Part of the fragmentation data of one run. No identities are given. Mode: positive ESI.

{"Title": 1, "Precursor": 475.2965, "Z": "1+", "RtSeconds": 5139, "m_z": [419.4008, 457.5482, 458.4292, 415.3906, 363.3393, 420.4576, 416.3795, 390.2780, 293.2859, 358.7244, 369.3345, 413.4704, 439.3589, 401.4497], "rel": [100, 85, 21, 14, 11, 10, 8, 8, 6, 6, 6, 5, 5, 5]}

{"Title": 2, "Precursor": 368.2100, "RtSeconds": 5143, "m_z": [132.1646, 350.4355, 308.3352, 310.3451, 349.7972], "rel": [100, 14, 6, 4, 3]}

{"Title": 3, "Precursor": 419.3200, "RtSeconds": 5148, "m_z": [360.8387, 149.0233, 359.8433, 378.8532, 335.8311], "rel": [100, 29, 4, 4, 3]}

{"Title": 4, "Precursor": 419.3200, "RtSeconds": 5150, "m_z": [275.1728, 127.0758, 401.4265, 293.3329, 359.3181, 402.4799, 149.0402, 361.1548, 410.7610, 335.2680, 377.4457, 334.2825, 363.2924, 345.4120], "rel": [100, 47, 36, 27, 21, 15, 14, 10, 8, 6, 5, 5, 5, 4]}

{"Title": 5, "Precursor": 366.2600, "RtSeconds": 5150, "m_z": [154.1200, 268.2993, 97.1010, 284.2964, 223.8655, 301.9916, 182.9499, 266.9911, 348.3296, 289.2212, 236.1991, 219.9145, 243.7525, 186.9114], "rel": [100, 35, 23, 22, 20, 19, 19, 19, 18, 18, 18, 17, 17, 15]}

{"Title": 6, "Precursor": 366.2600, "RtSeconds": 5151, "m_z": [348.3691, 329.3799, 264.1549, 350.3928, 281.3413, 338.2380, 222.2348, 235.2946, 282.3226, 304.2382, 233.8959, 168.1786, 293.2855, 277.7068], "rel": [100, 10, 7, 7, 5, 5, 5, 5, 5, 4, 3, 2, 2, 2]}

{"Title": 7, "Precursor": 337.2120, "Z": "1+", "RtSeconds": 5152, "m_z": [319.3891, 277.2504, 295.3409, 179.1952, 320.3842, 252.2214, 265.3275, 166.8876, 253.2689, 207.0499, 293.2273, 109.1260, 273.3336, 309.3681], "rel": [100, 30, 16, 14, 10, 9, 9, 9, 8, 8, 7, 7, 7, 5]}

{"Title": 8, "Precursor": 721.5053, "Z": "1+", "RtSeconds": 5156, "m_z": [184.0730, 185.0761, 469.1916, 595.3386, 265.2108], "rel": [100, 7, 3, 2, 2]}

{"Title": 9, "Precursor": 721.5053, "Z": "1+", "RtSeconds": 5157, "m_z": [703.8446, 703.1002, 661.7512, 184.1535, 704.8772, 636.2169, 597.6992, 595.6447, 637.3057, 465.5307, 663.7587, 604.9140, 580.7736, 549.0959], "rel": [100, 50, 48, 47, 47, 41, 40, 34, 25, 23, 22, 21, 21, 20]}

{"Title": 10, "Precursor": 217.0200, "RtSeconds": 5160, "m_z": [157.1623, 199.2031, 158.1696, 155.1756, 156.1053, 176.1071, 115.1391, 142.1808, 145.0831, 160.0229, 172.0760, 179.1997, 139.1263, 95.1264], "rel": [100, 72, 72, 46, 36, 31, 26, 15, 9, 8, 7, 6, 5, 5]}

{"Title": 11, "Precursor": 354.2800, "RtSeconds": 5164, "m_z": [103.1140, 175.1636, 337.3674, 336.4073, 294.2589, 295.3134, 335.3179, 296.3373, 269.1819, 312.3523], "rel": [100, 73, 42, 22, 7, 3, 3, 3, 2, 2]}

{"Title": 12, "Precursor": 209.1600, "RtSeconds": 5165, "m_z": [191.1384, 149.0510, 167.0284, 152.1658, 151.1093, 192.1546, 163.2083, 150.0495, 167.7942, 109.0860, 110.1459, 112.0852, 138.1801, 133.0794], "rel": [100, 47, 33, 25, 11, 10, 4, 4, 3, 3, 3, 2, 2, 2]}

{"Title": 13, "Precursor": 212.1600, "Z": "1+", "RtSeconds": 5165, "m_z": [154.1920, 140.1762, 152.1171, 170.1740, 168.8396, 126.1282, 97.9488, 71.1009, 141.0834], "rel": [100, 70, 40, 25, 24, 23, 4, 4, 3]}

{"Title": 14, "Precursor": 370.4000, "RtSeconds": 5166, "m_z": [353.4359, 310.3630, 285.3403, 312.2738, 313.1918, 327.2186, 329.2343, 335.4139, 282.3222, 289.3102, 203.1357, 240.2323, 334.3823, 281.3119], "rel": [100, 80, 57, 42, 28, 27, 24, 23, 18, 15, 14, 14, 13, 13]}

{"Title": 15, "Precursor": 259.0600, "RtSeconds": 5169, "m_z": [185.1868, 242.2075, 200.2156, 229.2647, 216.9713, 157.0014, 166.1962, 217.8076, 186.1442, 187.1989, 173.1658, 129.1060, 230.1066, 204.0971], "rel": [100, 65, 39, 35, 23, 16, 8, 8, 7, 4, 4, 4, 4, 3]}

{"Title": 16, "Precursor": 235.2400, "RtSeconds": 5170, "m_z": [138.1784, 193.1868, 175.1954, 132.1698, 118.9253, 136.1587, 176.1621, 179.1290, 193.9314, 174.1898, 137.0010, 132.9843, 138.8619, 219.1892], "rel": [100, 74, 43, 42, 20, 16, 13, 11, 9, 9, 8, 6, 5, 5]}

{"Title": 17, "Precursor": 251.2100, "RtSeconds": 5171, "m_z": [154.1856, 179.2015, 194.2079, 234.2967, 180.2220, 195.0334, 205.1767, 177.2095, 132.1448, 195.9358, 208.2124, 190.1469], "rel": [100, 25, 23, 18, 14, 7, 4, 3, 3, 3, 2, 2]}

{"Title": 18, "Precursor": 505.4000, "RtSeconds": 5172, "m_z": [497.2698, 421.2847, 463.2998, 459.8360, 488.6689, 359.4131, 420.2709, 283.3013, 446.8287, 388.2704, 461.6657, 252.9579, 460.7385, 417.7867], "rel": [100, 74, 73, 72, 62, 56, 52, 49, 48, 47, 39, 32, 31, 27]}

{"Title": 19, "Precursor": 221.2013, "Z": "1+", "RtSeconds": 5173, "m_z": [204.2293, 161.1632, 163.1735, 151.1486, 162.1639, 125.1035, 166.1556, 194.2083, 205.1652, 150.1080, 185.0313, 155.1906, 117.1167, 127.1400], "rel": [100, 56, 54, 18, 15, 14, 13, 11, 11, 9, 9, 8, 5, 3]}

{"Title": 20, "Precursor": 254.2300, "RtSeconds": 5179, "m_z": [235.2933, 152.1004, 212.2328, 198.1265, 157.0555, 142.1816, 170.1870, 169.2087, 251.1536, 213.1119, 116.0390, 108.0978], "rel": [100, 65, 40, 13, 12, 9, 8, 8, 6, 3, 2, 2]}

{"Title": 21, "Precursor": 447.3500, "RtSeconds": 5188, "m_z": [289.1944, 141.1249, 429.4164, 387.2035, 431.2471, 307.2836, 430.4422, 389.3089, 235.2019, 403.2020, 405.4198, 388.2001, 149.1300, 363.1958], "rel": [100, 53, 51, 33, 32, 30, 21, 14, 10, 10, 9, 6, 5, 5]}

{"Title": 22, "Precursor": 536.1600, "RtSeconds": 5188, "m_z": [299.0613, 476.8694, 281.0507, 415.0359, 149.0446, 417.8564, 359.0278, 167.0551, 344.9758, 223.0630, 503.1053, 221.0838, 320.9190, 451.8606], "rel": [100, 58, 54, 53, 36, 25, 16, 15, 11, 10, 9, 9, 8, 7]}

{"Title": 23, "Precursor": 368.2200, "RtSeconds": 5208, "m_z": [350.4167, 308.3445, 310.3412, 323.3456, 311.3767, 283.2542, 207.2157, 228.2461, 206.2590, 282.1847, 208.1941, 161.1714, 154.1113, 254.2784], "rel": [100, 20, 20, 10, 7, 6, 6, 6, 5, 5, 5, 4, 4, 4]}

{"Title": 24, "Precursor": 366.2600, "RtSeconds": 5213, "m_z": [154.1195, 348.2174, 97.1017, 109.1004, 123.1160, 145.1248, 339.8762, 334.1469, 313.2817, 150.1687, 220.0905, 348.3358, 95.9429], "rel": [100, 30, 28, 27, 24, 20, 20, 18, 18, 17, 17, 17, 17]}

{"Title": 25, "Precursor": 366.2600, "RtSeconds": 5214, "m_z": [349.3778, 154.1921, 322.3134, 281.2458, 307.1266, 325.3286, 330.3819, 282.1926, 323.3350, 288.2935, 279.3036, 294.2395, 227.1727, 151.1385], "rel": [100, 67, 33, 27, 24, 23, 21, 20, 18, 18, 17, 13, 13, 12]}

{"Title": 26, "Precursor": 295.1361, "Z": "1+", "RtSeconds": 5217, "m_z": [140.1736, 235.2913, 239.2443, 279.1093, 165.0965, 99.1329, 250.2985, 263.9766, 185.2041, 134.9285, 260.2685, 218.2536], "rel": [100, 52, 21, 18, 13, 9, 8, 8, 8, 8, 7, 6]}

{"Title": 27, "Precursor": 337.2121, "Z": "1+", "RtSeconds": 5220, "m_z": [319.3450, 277.2625, 279.0995, 179.1728, 238.2631, 320.3290, 253.2488, 281.3123, 295.1908, 239.2477, 283.3378, 193.2437, 259.3239, 164.1848], "rel": [100, 38, 26, 20, 18, 18, 11, 10, 10, 7, 5, 5, 4, 4]}

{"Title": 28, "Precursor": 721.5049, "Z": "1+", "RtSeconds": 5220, "m_z": [184.0731, 185.0769, 469.1997, 146.9810], "rel": [100, 7, 3, 2]}

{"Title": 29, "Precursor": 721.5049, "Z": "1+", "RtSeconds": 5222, "m_z": [703.8195, 702.9266, 661.3676, 184.1337, 704.7854, 677.6288, 595.6046, 663.8264, 597.8092, 636.2611, 637.1849, 686.2229, 580.7751, 647.1749], "rel": [100, 89, 57, 49, 43, 33, 29, 28, 27, 24, 19, 15, 13, 12]}

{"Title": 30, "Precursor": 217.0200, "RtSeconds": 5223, "m_z": [157.1346, 199.1208, 200.2350, 158.0345, 156.2006, 198.2462, 175.1641, 189.1601, 118.1131, 114.8837, 185.0770, 147.1546, 153.0780, 112.1039], "rel": [100, 81, 20, 18, 16, 16, 15, 13, 7, 6, 6, 6, 6, 4]}

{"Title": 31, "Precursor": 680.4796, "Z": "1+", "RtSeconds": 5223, "m_z": [323.3303, 324.3362, 184.0720, 356.3843, 235.1790, 665.3281, 457.4331, 357.1383, 317.0158, 352.3918, 114.8751, 359.6892, 214.9537, 203.7604], "rel": [100, 80, 76, 72, 54, 50, 49, 47, 45, 44, 42, 42, 41, 40]}

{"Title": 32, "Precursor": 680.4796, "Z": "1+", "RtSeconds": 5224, "m_z": [662.8596, 663.8057, 661.9567, 624.7715, 595.3860, 624.0849, 622.8662, 644.8369, 620.5200, 560.9103, 645.7328, 621.9489, 424.5027, 562.5705], "rel": [100, 73, 57, 31, 30, 28, 19, 16, 15, 14, 13, 12, 11, 9]}

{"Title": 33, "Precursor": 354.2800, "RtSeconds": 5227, "m_z": [103.1269, 175.1469, 337.3700, 335.2246, 270.0564, 318.1718], "rel": [100, 76, 45, 2, 2, 2]}

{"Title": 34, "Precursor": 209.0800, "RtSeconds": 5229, "m_z": [149.1324, 167.2186, 152.1720, 151.1777, 138.0612, 152.9852, 181.1531, 99.0428, 193.2124, 96.1211], "rel": [100, 43, 41, 14, 10, 9, 8, 3, 2, 2]}

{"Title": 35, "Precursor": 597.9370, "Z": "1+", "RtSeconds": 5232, "m_z": [580.5798, 579.8146, 581.5533, 513.0903, 540.5010, 537.4626, 538.7039, 539.5477, 513.9287, 565.5548, 562.6729, 554.3684, 526.4362, 468.3571], "rel": [100, 83, 74, 59, 31, 31, 26, 24, 22, 16, 14, 14, 14, 13]}

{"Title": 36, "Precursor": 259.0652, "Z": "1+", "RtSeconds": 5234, "m_z": [162.1503, 241.2118, 199.2360, 229.2662, 200.2043, 202.2278, 242.0349, 231.2531, 175.1660, 157.1484, 177.1604, 189.1896, 197.2069, 213.1657], "rel": [100, 66, 61, 39, 38, 27, 18, 14, 14, 11, 11, 9, 8, 8]}

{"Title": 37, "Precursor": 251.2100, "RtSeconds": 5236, "m_z": [154.1687, 205.2263, 175.1872, 138.0939, 113.1546, 119.1154, 139.9775], "rel": [100, 8, 7, 6, 3, 2, 2]}

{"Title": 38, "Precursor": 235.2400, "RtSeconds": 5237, "m_z": [178.2175, 193.1966, 218.2193, 177.1059, 179.1649, 194.2512, 105.1109, 159.1859, 153.9935, 127.1182, 199.2211, 139.1431, 166.1868, 147.1187], "rel": [100, 59, 26, 22, 14, 4, 4, 4, 4, 3, 3, 3, 3, 3]}

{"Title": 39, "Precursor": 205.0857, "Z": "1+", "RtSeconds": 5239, "m_z": [162.9772, 149.1725, 163.9074, 105.1119, 123.1196, 121.1513, 135.1253, 129.0842, 150.1475, 198.1096, 161.1424, 177.1712, 104.1067, 200.0255], "rel": [100, 82, 43, 18, 15, 12, 11, 7, 6, 5, 5, 4, 3, 3]}

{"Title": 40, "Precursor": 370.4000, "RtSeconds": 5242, "m_z": [353.4085, 329.2390, 312.3743, 285.3146, 195.2202, 227.2170, 311.2834, 328.2907, 313.2719, 314.3605, 317.3729, 282.3267, 183.0481, 243.8888], "rel": [100, 54, 29, 26, 26, 21, 20, 16, 13, 11, 11, 11, 11, 9]}

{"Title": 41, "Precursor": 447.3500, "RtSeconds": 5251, "m_z": [149.0231, 361.0248, 168.9910, 235.1407, 343.0125, 439.2020, 105.8966, 255.9170, 97.9888], "rel": [100, 18, 14, 11, 8, 7, 6, 6, 5]}

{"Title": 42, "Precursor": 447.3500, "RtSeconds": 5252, "m_z": [289.1601, 141.0696, 431.2845, 307.2449, 430.4946, 387.3501, 363.2976, 389.3387, 289.9691, 149.1273, 287.3269, 343.2213, 275.3192, 405.3269], "rel": [100, 56, 45, 33, 13, 9, 7, 7, 6, 5, 4, 4, 4, 3]}

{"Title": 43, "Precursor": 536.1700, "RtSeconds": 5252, "m_z": [299.0615, 476.8696, 415.0362, 281.0510, 149.0447, 417.8568, 359.0284, 167.0553, 344.9759, 320.9189, 503.1071, 451.8620, 221.0838, 223.0632], "rel": [100, 68, 56, 54, 42, 29, 16, 15, 11, 11, 11, 10, 9, 9]}

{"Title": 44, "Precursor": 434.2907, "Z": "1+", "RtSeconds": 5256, "m_z": [323.0479, 416.4163, 321.1314, 376.2139, 417.4830, 374.3041, 322.0825, 335.3437, 349.2809, 289.9868, 325.0916, 399.3280, 372.7482, 348.2875], "rel": [100, 87, 55, 51, 46, 44, 31, 31, 24, 24, 15, 15, 11, 10]}

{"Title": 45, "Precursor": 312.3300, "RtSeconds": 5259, "m_z": [294.3471, 227.1897, 252.3079, 255.2001, 254.3218, 276.2436, 236.1694, 277.1990, 237.2324, 248.8476, 196.2247, 285.7841, 218.1834, 104.0908], "rel": [100, 78, 63, 21, 20, 12, 11, 10, 7, 6, 5, 5, 5, 5]}

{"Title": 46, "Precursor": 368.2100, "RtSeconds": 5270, "m_z": [132.1223, 350.4277, 308.2908, 310.2350, 325.3815, 322.3917, 283.2202], "rel": [100, 23, 8, 5, 3, 3, 3]}

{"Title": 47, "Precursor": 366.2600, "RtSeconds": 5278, "m_z": [349.4009, 154.1198, 281.2699, 294.3541, 305.1918, 309.3348, 123.0927, 308.2199, 226.1731, 251.3043, 225.1925, 303.9652, 280.2434, 339.3748], "rel": [100, 35, 25, 20, 17, 16, 16, 14, 12, 10, 9, 9, 8, 7]}

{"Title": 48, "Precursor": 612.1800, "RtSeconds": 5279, "m_z": [357.0670, 355.0695, 356.0699, 221.0839, 149.0448, 285.0089, 239.0945, 299.0611, 417.0350, 301.0589, 287.0065, 223.0805, 420.9911, 281.0507], "rel": [100, 61, 39, 22, 16, 15, 14, 14, 14, 14, 10, 10, 9, 8]}

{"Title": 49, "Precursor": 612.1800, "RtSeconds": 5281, "m_z": [357.1955, 355.2339, 356.2194, 594.7808, 595.5648, 593.8448, 579.3562, 283.2193, 527.5267, 373.3277, 552.6199, 371.2830, 554.6847, 281.1174], "rel": [100, 52, 37, 17, 16, 12, 11, 8, 7, 5, 4, 4, 4, 4]}

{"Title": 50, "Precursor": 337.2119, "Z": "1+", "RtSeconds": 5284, "m_z": [319.3892, 301.7119, 293.3033, 294.1604, 100.0789, 267.2694, 205.2225, 203.2232, 227.2177, 296.1899], "rel": [100, 8, 5, 4, 3, 3, 2, 2, 2, 2]}

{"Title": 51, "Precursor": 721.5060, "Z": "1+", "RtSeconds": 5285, "m_z": [703.6381, 597.8204, 704.8157, 595.5596, 184.1239, 661.8459, 662.9369, 677.0980, 636.6615, 580.7155, 692.3491, 635.7524, 469.4572, 663.8165], "rel": [100, 40, 39, 37, 31, 25, 21, 18, 17, 16, 15, 14, 11, 11]}

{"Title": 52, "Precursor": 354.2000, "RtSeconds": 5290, "m_z": [103.1229, 175.1355, 337.3675, 175.8781], "rel": [100, 57, 38, 4]}

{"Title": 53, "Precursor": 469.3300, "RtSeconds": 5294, "m_z": [452.4895, 409.3751, 450.9062, 460.8170, 385.2671, 411.2797, 410.3327, 329.2906, 384.4312, 425.3882, 213.1977, 387.2248, 433.4167, 283.2809], "rel": [100, 76, 57, 46, 38, 30, 26, 23, 21, 15, 13, 10, 10, 9]}

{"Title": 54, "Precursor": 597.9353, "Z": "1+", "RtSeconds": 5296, "m_z": [579.6200, 580.6580, 581.6160, 513.3479, 538.3428, 537.3739, 428.3235, 495.4770, 539.6859, 540.6517, 523.4991, 415.4934, 562.5629, 511.9397], "rel": [100, 97, 66, 43, 41, 25, 24, 19, 18, 17, 16, 16, 15, 15]}

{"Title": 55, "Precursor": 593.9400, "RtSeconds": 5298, "m_z": [576.7187, 575.7273, 533.8615, 585.3170, 577.4956, 509.3727, 536.6144, 535.7570, 550.3076, 310.3814, 534.9266, 508.2849, 559.7311, 557.8690], "rel": [100, 72, 44, 34, 29, 24, 19, 13, 12, 12, 11, 10, 10, 9]}

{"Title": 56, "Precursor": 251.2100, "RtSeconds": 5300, "m_z": [234.2793, 191.1733, 139.1741, 193.2432, 124.1664, 195.1617, 140.1810, 138.0947, 192.2060, 187.2415, 125.1358, 177.2074, 234.9208, 155.0970], "rel": [100, 91, 91, 55, 48, 33, 16, 15, 15, 14, 11, 9, 8, 8]}

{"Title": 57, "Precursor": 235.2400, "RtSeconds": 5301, "m_z": [138.0937, 217.2375, 193.1104, 175.1911, 218.2065, 179.2125, 152.1631, 176.2060, 138.8224, 207.2003, 174.0214, 125.1469, 167.2070, 135.1545], "rel": [100, 81, 54, 42, 19, 12, 9, 9, 8, 8, 7, 4, 4, 3]}

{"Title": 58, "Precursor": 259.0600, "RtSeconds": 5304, "m_z": [241.2150, 162.1281, 199.1939, 242.2436, 229.2236, 240.2586, 200.2344, 202.2478, 217.2187, 216.2535, 156.1776, 213.0502, 129.1345, 201.1794], "rel": [100, 74, 57, 53, 50, 50, 39, 27, 27, 19, 9, 8, 7, 7]}

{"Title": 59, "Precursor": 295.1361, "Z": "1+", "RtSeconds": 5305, "m_z": [277.3481, 278.3433, 180.2052, 237.2744, 179.1820, 198.2435, 193.0583, 207.2153, 149.1401, 156.2013, 254.1586], "rel": [100, 40, 26, 11, 6, 4, 4, 3, 3, 3, 2]}

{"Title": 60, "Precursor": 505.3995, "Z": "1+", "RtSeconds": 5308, "m_z": [487.5747, 445.4031, 447.4918, 488.5649, 446.2976, 461.4681, 444.4162, 469.6935, 475.1737, 417.4017, 462.3850, 421.3057, 420.4165, 478.3535], "rel": [100, 54, 20, 20, 19, 13, 10, 10, 9, 9, 9, 8, 8, 8]}

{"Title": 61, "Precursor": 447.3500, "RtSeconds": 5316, "m_z": [289.2165, 141.1653, 431.3057, 307.2646, 429.4348, 387.3763, 430.4307, 235.2352, 389.3347, 149.1177, 403.3401, 285.3402, 412.4189, 388.4425], "rel": [100, 61, 39, 31, 23, 13, 12, 9, 7, 5, 5, 4, 4, 4]}

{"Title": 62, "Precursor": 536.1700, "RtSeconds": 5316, "m_z": [299.0617, 476.8699, 415.0364, 281.0510, 149.0448, 417.8571, 359.0282, 167.0554, 503.1072, 344.9759, 320.9193, 223.0634, 221.0839, 451.8625], "rel": [100, 64, 55, 51, 37, 25, 15, 14, 13, 13, 10, 9, 8, 7]}

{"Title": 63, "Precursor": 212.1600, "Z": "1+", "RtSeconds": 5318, "m_z": [154.1505, 126.1380, 155.8472, 168.8843, 167.1942, 176.1502, 148.1947, 109.0661, 150.8998], "rel": [100, 31, 12, 11, 7, 4, 3, 3, 3]}

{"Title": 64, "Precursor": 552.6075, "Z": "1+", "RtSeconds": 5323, "m_z": [534.7722, 535.7324, 496.4867], "rel": [100, 41, 9]}

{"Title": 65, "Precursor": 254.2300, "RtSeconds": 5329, "m_z": [194.1952, 152.1120, 154.1272, 212.2600, 211.1680, 168.0846, 238.0206, 136.0784, 198.0808, 124.1372, 101.0860, 113.1552, 169.1697, 170.0546], "rel": [100, 85, 57, 53, 30, 23, 13, 12, 11, 10, 10, 9, 9, 9]}

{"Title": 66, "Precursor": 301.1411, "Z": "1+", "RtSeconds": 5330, "m_z": [283.3276, 241.2693, 243.2826, 259.2903, 226.2886, 186.1862, 185.2125, 203.2051, 171.1696, 291.8155, 299.2997, 224.2749, 242.2732, 245.3038], "rel": [100, 44, 30, 20, 16, 12, 11, 9, 8, 8, 7, 7, 6, 5]}

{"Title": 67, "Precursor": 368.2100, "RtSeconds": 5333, "m_z": [132.1696, 308.3216, 351.4221, 309.3510, 326.2570, 324.3800, 322.7224, 310.2770, 311.3687, 306.3314, 281.3240], "rel": [100, 13, 7, 5, 5, 4, 4, 4, 3, 2, 2]}

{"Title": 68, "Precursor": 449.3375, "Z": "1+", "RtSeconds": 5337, "m_z": [431.5192, 389.3979, 391.4299, 365.3166, 433.3953, 364.2520, 291.1985, 440.9803, 405.0524, 151.1900, 403.6931, 421.0156, 385.7477, 392.3995], "rel": [100, 20, 18, 10, 10, 10, 6, 6, 4, 4, 4, 4, 4, 3]}

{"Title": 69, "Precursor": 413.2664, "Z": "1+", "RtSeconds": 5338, "m_z": [301.2343, 395.3953, 394.4635, 353.4339, 396.3738, 355.3279, 356.4225, 354.3573, 328.1995, 269.3206, 370.4317, 371.3167, 302.2121, 295.3021], "rel": [100, 71, 24, 24, 19, 16, 13, 11, 10, 9, 7, 7, 7, 7]}

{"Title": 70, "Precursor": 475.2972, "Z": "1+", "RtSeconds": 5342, "m_z": [419.3467, 457.5025, 458.4862, 417.1028, 415.3499, 390.2389, 433.3687, 359.2583, 456.3918, 431.3934, 391.3410, 381.8808, 370.7065, 307.2441], "rel": [100, 77, 33, 24, 17, 10, 9, 8, 8, 8, 7, 7, 7, 7]}

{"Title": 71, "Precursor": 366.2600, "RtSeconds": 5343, "m_z": [348.3735, 306.2567, 296.3282, 279.1869, 304.2592, 309.2523, 324.3607, 210.1929, 276.3079, 310.2456, 330.3596, 284.3268, 251.2468, 109.0240], "rel": [100, 29, 11, 10, 9, 9, 9, 8, 7, 5, 5, 5, 5, 5]}

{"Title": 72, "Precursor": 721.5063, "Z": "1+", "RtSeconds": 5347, "m_z": [703.4917, 661.3685, 704.6727, 184.1293, 677.4344, 636.4420, 595.5469, 678.5182, 597.7635, 637.3837, 662.3098, 623.6012, 663.0560, 648.9390], "rel": [100, 55, 37, 21, 16, 15, 14, 14, 12, 12, 12, 11, 10, 9]}

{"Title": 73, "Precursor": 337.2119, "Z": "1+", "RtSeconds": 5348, "m_z": [277.3247, 249.0049, 197.1686, 253.1617, 195.1895, 262.2469, 321.2983, 95.1087, 259.2502, 282.1691, 255.1155, 322.4016, 261.3224, 289.8239], "rel": [100, 34, 32, 28, 27, 25, 15, 15, 14, 14, 13, 13, 12, 12]}

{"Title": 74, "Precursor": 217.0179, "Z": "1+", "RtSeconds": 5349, "m_z": [157.1663, 175.1910, 176.1888, 173.2162, 189.1761, 158.1207, 200.2369, 130.1241, 114.9781, 101.8965, 114.0459, 141.1746, 116.1290, 143.1417], "rel": [100, 23, 19, 18, 16, 14, 12, 11, 8, 8, 5, 5, 5, 4]}

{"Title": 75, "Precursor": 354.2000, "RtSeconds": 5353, "m_z": [103.0880, 175.1194, 337.3197, 118.1308, 335.3107, 175.7958], "rel": [100, 84, 52, 42, 4, 2]}

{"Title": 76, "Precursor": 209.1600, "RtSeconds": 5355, "m_z": [191.1620, 149.1118, 167.0608, 192.1035, 149.8909, 168.1040], "rel": [100, 80, 46, 13, 6, 2]}

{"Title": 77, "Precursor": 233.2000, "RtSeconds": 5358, "m_z": [173.1882, 215.2721, 177.2229, 217.7530, 192.1454, 157.1281, 174.1596, 130.0900, 178.0142, 206.0234, 223.7890, 189.9814, 224.8488, 146.8655], "rel": [100, 71, 33, 14, 13, 8, 8, 7, 7, 7, 5, 4, 4, 4]}

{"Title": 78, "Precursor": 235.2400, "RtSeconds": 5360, "m_z": [118.1309, 138.1757, 178.2147, 193.0808, 132.1531, 153.1705, 218.2549, 174.1279, 165.1403], "rel": [100, 16, 15, 13, 8, 7, 3, 3, 2]}

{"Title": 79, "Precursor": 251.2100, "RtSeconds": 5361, "m_z": [154.1570, 179.1229, 124.1537, 234.2825, 191.2286, 154.8726, 195.0515, 235.1948, 177.1532, 223.2621, 181.1097], "rel": [100, 27, 25, 24, 21, 18, 6, 4, 4, 3, 3]}

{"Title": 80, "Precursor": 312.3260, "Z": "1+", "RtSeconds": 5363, "m_z": [226.9399, 252.2292, 234.2862, 270.3307, 239.2847, 210.1699, 234.9938, 215.0031, 285.2955, 157.1304, 272.2262, 209.2675, 250.3172, 237.2126], "rel": [100, 84, 41, 26, 19, 18, 18, 17, 13, 13, 13, 12, 10, 10]}

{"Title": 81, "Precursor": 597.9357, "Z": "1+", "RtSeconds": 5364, "m_z": [580.6855, 579.7184, 581.7319, 513.3983, 538.6133, 567.9318, 562.6506, 561.7623, 537.5281, 526.1516, 540.5675, 512.2205, 539.8052, 552.7643], "rel": [100, 83, 61, 41, 17, 14, 14, 14, 13, 11, 11, 10, 10, 9]}

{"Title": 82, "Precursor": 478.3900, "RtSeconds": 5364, "m_z": [419.8522, 322.9141, 360.8387, 304.9044, 418.8559, 102.1279, 263.9026, 359.8459, 123.1167, 167.9937, 394.8444, 103.1308, 109.1007, 437.8618], "rel": [100, 30, 28, 15, 11, 7, 4, 3, 3, 3, 2, 2, 2, 2]}

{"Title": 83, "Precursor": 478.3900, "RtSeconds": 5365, "m_z": [461.5132, 460.5454, 420.2926, 393.1938, 459.6934, 419.2131, 418.2653, 421.3169, 443.4652, 405.3900, 442.3531, 390.4491, 394.2808, 415.3576], "rel": [100, 100, 63, 52, 50, 42, 33, 25, 19, 19, 17, 16, 16, 13]}

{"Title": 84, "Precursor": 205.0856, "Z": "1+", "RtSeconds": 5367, "m_z": [149.0999, 163.1109, 163.9475, 147.1939, 200.2057, 161.1431, 178.1983], "rel": [100, 95, 25, 19, 14, 7, 2]}

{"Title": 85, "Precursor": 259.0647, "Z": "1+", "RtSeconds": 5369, "m_z": [162.1818, 229.2466, 216.1843, 242.2291, 213.2512, 230.2839, 201.2436, 217.9513, 163.1927, 136.1816, 157.1489, 147.8097, 231.9259, 125.1435], "rel": [100, 47, 20, 16, 14, 10, 9, 8, 7, 6, 4, 3, 3, 3]}

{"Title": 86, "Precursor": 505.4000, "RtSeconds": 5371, "m_z": [487.5565, 488.4672, 445.3909, 447.4863, 417.4040, 496.9436, 420.2202, 393.8117, 448.7100, 283.1862, 471.4454, 227.2310, 281.2784, 446.3688], "rel": [100, 32, 29, 24, 16, 12, 11, 11, 10, 9, 7, 7, 7, 6]}

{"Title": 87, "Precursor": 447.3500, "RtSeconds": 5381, "m_z": [289.2769, 141.1053, 431.2658, 307.3035, 430.4629, 99.1390, 362.2790, 389.4348, 387.4301, 149.1290, 343.3835, 388.2782, 365.4133, 363.1331], "rel": [100, 60, 48, 38, 19, 17, 13, 13, 12, 6, 5, 4, 3, 3]}

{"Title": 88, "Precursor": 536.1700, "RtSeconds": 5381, "m_z": [476.8701, 299.0617, 281.0511, 415.0363, 417.8571, 149.0448, 320.9192, 359.0284, 451.8625, 167.0554, 344.9761, 503.1070, 434.8602, 221.0841], "rel": [100, 77, 42, 41, 40, 28, 15, 14, 12, 11, 9, 9, 8, 8]}

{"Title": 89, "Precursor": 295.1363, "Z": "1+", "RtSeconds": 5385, "m_z": [238.3028, 277.2849, 278.3423, 196.2036, 180.2114, 237.2581, 140.1384, 235.2133, 253.2820, 197.1877, 141.1616, 259.2414, 138.1676, 207.2641], "rel": [100, 85, 34, 33, 33, 20, 11, 11, 9, 8, 8, 7, 5, 4]}

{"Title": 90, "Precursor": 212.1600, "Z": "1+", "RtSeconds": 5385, "m_z": [140.1819, 139.1774, 195.2324, 97.1048, 116.1260, 181.2126, 150.1051, 141.1016, 195.8521, 137.1557, 127.1581, 177.2056, 142.1718, 148.0744], "rel": [100, 39, 33, 10, 9, 8, 8, 6, 6, 5, 5, 4, 3, 3]}

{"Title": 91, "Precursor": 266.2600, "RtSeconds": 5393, "m_z": [180.2163, 209.2258, 167.2180, 194.2437, 166.1934, 248.3044, 154.1508, 181.0782, 210.0236, 153.1948, 141.1524, 127.1338, 191.1374, 99.1213], "rel": [100, 69, 59, 54, 49, 22, 15, 12, 10, 7, 6, 3, 3, 3]}

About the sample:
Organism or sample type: Homo sapiens
Instrument: LTQ Orbitrap Velos
Sample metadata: material: primary human airway epithelial cells; time: 12 h; method: lipidomics LC-MS/MS positive mode, HSS T3 column, LTQ Orbitrap Velos; treatment: mock infection
Project: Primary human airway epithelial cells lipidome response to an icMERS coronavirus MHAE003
